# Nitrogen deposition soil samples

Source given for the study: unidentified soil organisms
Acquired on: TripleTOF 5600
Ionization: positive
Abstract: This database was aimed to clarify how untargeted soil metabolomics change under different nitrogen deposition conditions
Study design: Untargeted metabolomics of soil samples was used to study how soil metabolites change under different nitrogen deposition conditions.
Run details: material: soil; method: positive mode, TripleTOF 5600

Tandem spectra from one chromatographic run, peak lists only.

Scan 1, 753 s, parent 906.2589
strong (>30%): 906.2566 429.0872 355.0683
medium (5-30%): 341.0176 281.0511 221.0840
weak (<5%): 503.1048 415.0349 400.9833 295.1013 266.9991 207.0316 147.0652

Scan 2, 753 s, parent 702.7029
strong (>30%): 667.6111 666.5991 384.3256
medium (5-30%): 685.6221 684.6082 403.3673 402.3551 401.3528 386.3411 385.3301

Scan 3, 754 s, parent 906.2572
strong (>30%): 906.2553 429.0871 355.0690
medium (5-30%): 341.0172 281.0508 221.0837
weak (<5%): 889.2294 503.1074 415.0371 400.9837 295.1031 266.9996 207.0303 147.0649

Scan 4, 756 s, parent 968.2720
strong (>30%): 668.6160 667.6138
medium (5-30%): 950.8715 404.3689 403.3670 402.3556 401.3532 387.3468 386.3425 385.3268 384.3278 80.0504

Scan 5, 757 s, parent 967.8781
strong (>30%): 967.8745 667.6114
medium (5-30%): 949.8663 403.3673 401.3513 386.3412 384.3243

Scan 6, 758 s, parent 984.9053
strong (>30%): 967.8815 667.6108
medium (5-30%): 949.8668 666.6005 665.5957 403.3668 401.3519 386.3406 384.3271

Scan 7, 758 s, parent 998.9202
strong (>30%): 989.8603
medium (5-30%): 998.9349 967.8758 689.6087 667.6065
weak (<5%): 989.9374

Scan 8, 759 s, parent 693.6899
strong (>30%): 693.6976 675.6988 675.6683 411.4303
medium (5-30%): 676.4644 648.6612 648.6310 638.5896 620.6215 609.2629 383.3964 381.3941 381.3771 364.3621 354.1424 282.2690 264.2722 100.1112

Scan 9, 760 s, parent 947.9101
strong (>30%): 947.9099 647.6442
medium (5-30%): 929.8984 383.4009 381.3837

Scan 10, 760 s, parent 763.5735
strong (>30%): 678.6018 668.6042
medium (5-30%): 763.5628 746.3704 704.6236 703.6310 702.6224 686.6048 682.5933 667.6086 667.5849 666.5985 402.3535 386.3340 385.3337
weak (<5%): 705.6227 403.3541 391.2359

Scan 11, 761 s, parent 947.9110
strong (>30%): 947.9106 647.6438
medium (5-30%): 929.8984 383.3998 381.3838

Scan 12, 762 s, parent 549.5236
strong (>30%): 74.0965

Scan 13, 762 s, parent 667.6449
strong (>30%): 649.6418
medium (5-30%): 631.6223 403.3813 386.3380 384.3228 383.3892 367.3794
weak (<5%): 613.6032 401.3560 384.4016 382.3949 105.0691

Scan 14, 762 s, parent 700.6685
strong (>30%): 683.6052 665.5945 401.3520 384.3247
medium (5-30%): 386.3428 355.2964
weak (<5%): 400.3633

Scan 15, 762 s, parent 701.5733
strong (>30%): 665.5953 401.3519 384.3258
medium (5-30%): 683.6077 355.3001

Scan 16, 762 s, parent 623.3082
strong (>30%): 623.3085 605.6072
medium (5-30%): 605.5844 564.4659 395.1622 353.3527
weak (<5%): 396.2031

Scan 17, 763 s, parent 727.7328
strong (>30%): 682.6520 664.6312 646.6202
medium (5-30%): 664.6666 382.3951 381.3815
weak (<5%): 646.6951

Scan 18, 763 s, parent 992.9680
strong (>30%): 947.9073 647.6442
medium (5-30%): 929.9083

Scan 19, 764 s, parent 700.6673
strong (>30%): 683.6150 665.5958 401.3543 384.3271
medium (5-30%): 683.6587 400.3568 386.3409

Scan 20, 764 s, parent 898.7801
strong (>30%): 898.7742 601.5172 599.5049
medium (5-30%): 881.7706 797.6178 599.5264 599.4780 557.2556 195.0357
weak (<5%): 881.7215 863.7336

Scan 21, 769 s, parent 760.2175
strong (>30%): 701.6154 665.5952 384.3244
medium (5-30%): 683.6030 401.3516

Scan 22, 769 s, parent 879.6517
strong (>30%): 879.6535 195.0350
medium (5-30%): 685.6093 667.6302 667.6012 665.6240 665.5945 401.3616 384.3226 355.2999

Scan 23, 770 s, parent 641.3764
strong (>30%): 623.6337 403.3619 386.3309 358.3119 195.0357
medium (5-30%): 622.6102 557.2515 363.2786 282.2835 265.2856 247.2350 105.0755 105.0670

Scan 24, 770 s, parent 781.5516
strong (>30%): 781.5616 723.6259 723.5968 682.6573 646.6334
medium (5-30%): 723.6679 682.6255 681.6586 664.6493 664.6255 645.6432 592.5202 195.0351
weak (<5%): 521.4874 335.1290

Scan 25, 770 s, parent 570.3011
strong (>30%): 361.1583 227.1958 181.0835 163.0766 133.0661 107.0488
medium (5-30%): 553.2809 343.1520 325.1449 223.1309 193.0815 163.1131 147.0800 145.0629 121.0644 119.0475 105.0710 101.0575

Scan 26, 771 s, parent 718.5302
strong (>30%): 701.6179 665.5959 401.3525 384.3262
medium (5-30%): 683.6091
weak (<5%): 355.3005

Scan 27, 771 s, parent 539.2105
strong (>30%): 539.2087
medium (5-30%): 522.1456 506.0977 418.0394 329.9630 328.9688 327.9684 284.0482 283.0475 282.0529 281.0499 195.0353 147.0653
weak (<5%): 416.0204 343.0154 150.0663 149.0617 73.0478

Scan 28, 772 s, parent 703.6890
strong (>30%): 686.6318 668.6156 667.6006 402.3552 385.3258
medium (5-30%): 685.6099 665.5958 404.3691 403.3602 401.3534 387.3434 386.3341 384.3252

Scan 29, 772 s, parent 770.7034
strong (>30%): 752.6872 703.6500 703.6210 510.4936 208.2032
medium (5-30%): 704.6244 703.5693 645.6005 640.5805 472.4431 470.4426 387.3507 386.3233 385.3479 385.3316 385.3051 384.3372 102.1272

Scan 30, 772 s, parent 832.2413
strong (>30%): 832.2397 665.6010 355.0661
medium (5-30%): 620.6176 503.1104 429.0805 384.3242 281.0482 221.0894 207.0341 147.0649
weak (<5%): 281.0371

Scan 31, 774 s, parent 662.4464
strong (>30%): 662.4435
medium (5-30%): 395.1879 89.0635 73.0307
weak (<5%): 247.1968 181.0790 177.1087 147.0855 133.0865

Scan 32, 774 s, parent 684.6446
strong (>30%): 684.6374 667.6087 666.6151 648.6326 386.3445 384.3273
medium (5-30%): 630.6168 430.0893 429.0866 403.3693 402.3574 401.3529 385.3298 382.3839 342.0198 341.0184 105.0688
weak (<5%): 356.0748

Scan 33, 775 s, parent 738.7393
strong (>30%): 665.6730 665.6371 647.6505 647.6285 395.1824
medium (5-30%): 738.7358 383.4016 102.1283 74.0980

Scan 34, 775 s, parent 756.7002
strong (>30%): 756.7078 738.6993 693.6739 683.6799 683.6420 682.6592 665.5922 647.6512 639.6089 639.5826 401.3611 384.3296 381.3811 358.3181 358.3036 74.0977
medium (5-30%): 697.6758 657.5996

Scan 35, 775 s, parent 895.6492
strong (>30%): 895.6447 701.6116 665.5930 195.0359
medium (5-30%): 702.6353 683.6110 665.6389 401.3508 384.3357 116.9684

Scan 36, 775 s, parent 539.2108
strong (>30%): 539.2053 284.0510 283.0518 282.0508
medium (5-30%): 522.1584 522.1253 506.1030 418.0312 353.1329 344.0247 343.0142 327.9567 281.0591 281.0448 221.0854 149.0609 147.0635 73.0485

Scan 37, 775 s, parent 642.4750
strong (>30%): 642.4711 563.4482 360.3348 330.1721 318.2820
medium (5-30%): 557.2674 557.2382 387.3416 276.2396 255.2334 207.1628 195.0421 163.0741 80.0484

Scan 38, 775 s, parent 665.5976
strong (>30%): 647.6451
medium (5-30%): 384.3274 383.4004 381.3829 366.3759 364.3584 100.1125
weak (<5%): 401.3540

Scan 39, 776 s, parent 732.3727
strong (>30%): 701.6246 697.6418 687.6258 683.6163 669.6201 665.6053 665.5827 401.3535 387.3441 384.3291
medium (5-30%): 715.6870 668.6359 668.6086 665.6390 520.4693 403.3633 388.3483 386.3309

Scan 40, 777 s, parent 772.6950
strong (>30%): 772.7028 704.6168 695.6374 665.5938 401.3527
medium (5-30%): 755.7548 713.6649 704.5848 695.6945 695.6663 687.6280 414.3773 386.3429 384.3308 88.0809 72.0819
weak (<5%): 726.6278 683.6541

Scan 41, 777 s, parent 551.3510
strong (>30%): 551.3548
medium (5-30%): 325.1445 145.0618
weak (<5%): 195.0332 178.1628 163.0727 162.0908 147.0872 133.0679 121.0664 109.0641 107.0495 105.0707

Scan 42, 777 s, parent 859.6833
strong (>30%): 859.6896 723.6099 723.5737 665.6601 647.6531 195.0342
medium (5-30%): 665.7004 665.6213 647.6250 551.6351 383.4023 381.3894 158.1518

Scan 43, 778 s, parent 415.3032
strong (>30%): 415.3055
medium (5-30%): 121.0609 119.0938 119.0807 74.0943
weak (<5%): 272.1513 85.1014

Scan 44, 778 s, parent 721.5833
strong (>30%): 721.5782 704.6510 686.6313 668.6047
medium (5-30%): 704.6223 668.6475 666.6238 455.2393 402.3671 387.3335 386.3429
weak (<5%): 387.3160

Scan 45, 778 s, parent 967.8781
strong (>30%): 967.8766 665.5948
medium (5-30%): 949.8665 683.6021 667.6097 401.3533 384.3249
weak (<5%): 386.3415

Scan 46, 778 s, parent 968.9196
strong (>30%): 666.6032 665.5970
medium (5-30%): 950.8747 684.6051 683.6115 668.6194 667.6166 402.3587 401.3538 385.3306 384.3246
weak (<5%): 386.3411

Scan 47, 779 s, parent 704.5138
strong (>30%): 687.6344 669.6116 668.6013
medium (5-30%): 704.5068 686.6108 667.6020 666.5933 405.3743 404.3650 403.3603 402.3565 401.3556 388.3485 387.3422 386.3362 385.3292 384.3264

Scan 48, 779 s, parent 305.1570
strong (>30%): 305.1566
medium (5-30%): 213.2421 212.2384 92.0583 91.0540 58.0669
weak (<5%): 221.1691 213.2539 81.0732 59.0713 45.0366

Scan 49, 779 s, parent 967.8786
strong (>30%): 967.8763 665.5979
medium (5-30%): 949.8646 683.6093 667.6164 401.3528 384.3254

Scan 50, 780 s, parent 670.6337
strong (>30%): 670.6281 652.6186
medium (5-30%): 634.6098 387.3476 386.3400 300.2892 282.2787 264.2686
weak (<5%): 653.6131 616.5990 268.2624

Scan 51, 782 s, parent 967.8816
strong (>30%): 967.8799 665.5969 401.3523
medium (5-30%): 949.8696 683.6033 667.6139 384.3249

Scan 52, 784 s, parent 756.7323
strong (>30%): 756.7242 697.6469 431.4054 414.3699 386.3410
medium (5-30%): 693.6179 683.6494 639.5867 639.5686 403.3693 367.1431 105.0703 100.1146 74.0984
weak (<5%): 563.5057 397.3792 384.3143

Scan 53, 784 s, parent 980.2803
strong (>30%): 980.2802
medium (5-30%): 503.1107 429.0903 415.0388 355.0712 341.0196 281.0517 221.0848
weak (<5%): 963.2288 489.0663 400.9788 369.1166 326.9699 295.1035 266.9971 207.0328 147.0656

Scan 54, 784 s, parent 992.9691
strong (>30%): 947.9119 645.6324
medium (5-30%): 929.8846 663.6568 663.6191 381.3826
weak (<5%): 647.6387 355.0647

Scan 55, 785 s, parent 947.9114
strong (>30%): 947.9098 645.6326
medium (5-30%): 929.8978 663.6403 381.3838
weak (<5%): 929.9347 647.6412 364.3595

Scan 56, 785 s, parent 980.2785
strong (>30%): 980.2781
medium (5-30%): 645.6259 503.1070 429.0877 355.0698 341.0180 281.0517 221.0846
weak (<5%): 963.2703 663.6285 415.0378 381.3844 326.9644 299.0682 295.1026 266.9996 207.0314 147.0646

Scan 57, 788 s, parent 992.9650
strong (>30%): 947.9103 645.6285
medium (5-30%): 929.8915 663.6311 647.6397 645.6726 381.3834

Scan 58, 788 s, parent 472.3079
strong (>30%): 100.1119
medium (5-30%): 455.3298 371.1588 89.0579 83.0887

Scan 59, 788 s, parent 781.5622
strong (>30%): 723.5943 682.6475
medium (5-30%): 781.5665 682.6871 646.6373 646.6159 382.3895 381.3878

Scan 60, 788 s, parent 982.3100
strong (>30%): 503.1128 431.0853 430.0900 429.0886 357.0661 356.0736 355.0713 341.0144 281.0509 221.0824
medium (5-30%): 505.1154 505.0945 504.1100 415.0341 342.0125 295.1022 282.0504 207.0307

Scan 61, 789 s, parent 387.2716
strong (>30%): 387.2662
medium (5-30%): 163.0740 133.0666 112.1059 107.0492 105.0681 86.0990
weak (<5%): 195.0311 147.0795 130.1207

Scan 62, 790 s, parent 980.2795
strong (>30%): 980.2764
medium (5-30%): 503.1050 429.0847 355.0699 341.0178 281.0498 221.0847
weak (<5%): 963.2696 415.0430 415.0245 369.1158 295.1014 266.9968 207.0330 147.0653

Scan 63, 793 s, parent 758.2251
strong (>30%): 699.6049 695.6462 685.6373 681.5928 667.6075 665.5831 503.1006 429.0902 415.0350 401.3456 384.3202 355.0587 341.0162 281.0493 221.0848 74.0979
medium (5-30%): 663.6183 147.0672

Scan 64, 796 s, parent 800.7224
strong (>30%): 800.7167 701.6237 683.6179 665.6018
medium (5-30%): 701.5892 401.3640 401.3490 384.3387 384.3174
weak (<5%): 683.6584 666.6040

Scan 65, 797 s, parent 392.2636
strong (>30%): 150.0245 149.0218 134.0651 133.0637 87.0439 80.0510
medium (5-30%): 306.2259 207.0693 182.0859 163.0759 148.0835 147.0800 135.0697 121.0664 108.0501 107.0530 105.0712 43.0198

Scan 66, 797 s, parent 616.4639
strong (>30%): 616.4572 599.4495
medium (5-30%): 598.4962 557.2675 229.2082 185.1962 177.1123 133.0842 107.0497 89.0600 80.0470
weak (<5%): 117.0923 116.9693

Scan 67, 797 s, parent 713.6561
strong (>30%): 695.6540 695.6342 414.3793 414.3656
medium (5-30%): 668.6495 524.5044 401.3544 386.3457 384.3364 384.3107 163.0786 105.0715

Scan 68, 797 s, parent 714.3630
strong (>30%): 714.3684 697.6586 696.6460 696.6220 669.6254 432.4065 414.3731 403.3667 386.3469 163.0737
medium (5-30%): 697.7087 669.6512 669.5903 431.4036 415.3895 307.1436 107.0503 105.0720

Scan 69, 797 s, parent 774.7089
strong (>30%): 774.7119 701.6146 665.5948
medium (5-30%): 711.6855 711.6234 701.6460 697.6835 693.6578 693.6247 693.6058 683.6265 683.5938 665.6459 401.3539 386.3396 384.3328 384.3096 74.0977

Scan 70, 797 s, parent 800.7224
strong (>30%): 800.7189 665.5971 401.3587
medium (5-30%): 701.6438 701.6194 701.5779 683.6091 665.6403 384.3243 355.3014 100.1117

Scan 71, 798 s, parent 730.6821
strong (>30%): 685.6184 667.6155 386.3417
medium (5-30%): 730.6884 695.6424 694.6375 414.3834 403.3681 401.3521 384.3255

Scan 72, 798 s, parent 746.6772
strong (>30%): 701.6160 665.5989 401.3529 384.3267
medium (5-30%): 683.6021 669.6115

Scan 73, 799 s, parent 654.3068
strong (>30%): 654.2983
medium (5-30%): 339.1650 325.1427 307.1385 163.0739 133.0658 107.0490 105.0718
weak (<5%): 293.1112 269.1143 221.0944 189.0911 173.1001 171.0773 159.0808 147.0788 145.0622 121.0665

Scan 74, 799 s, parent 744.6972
strong (>30%): 685.6232 667.6140 384.3275
medium (5-30%): 744.6996 667.6578 665.5961 403.3692 401.3514 386.3414 355.2993
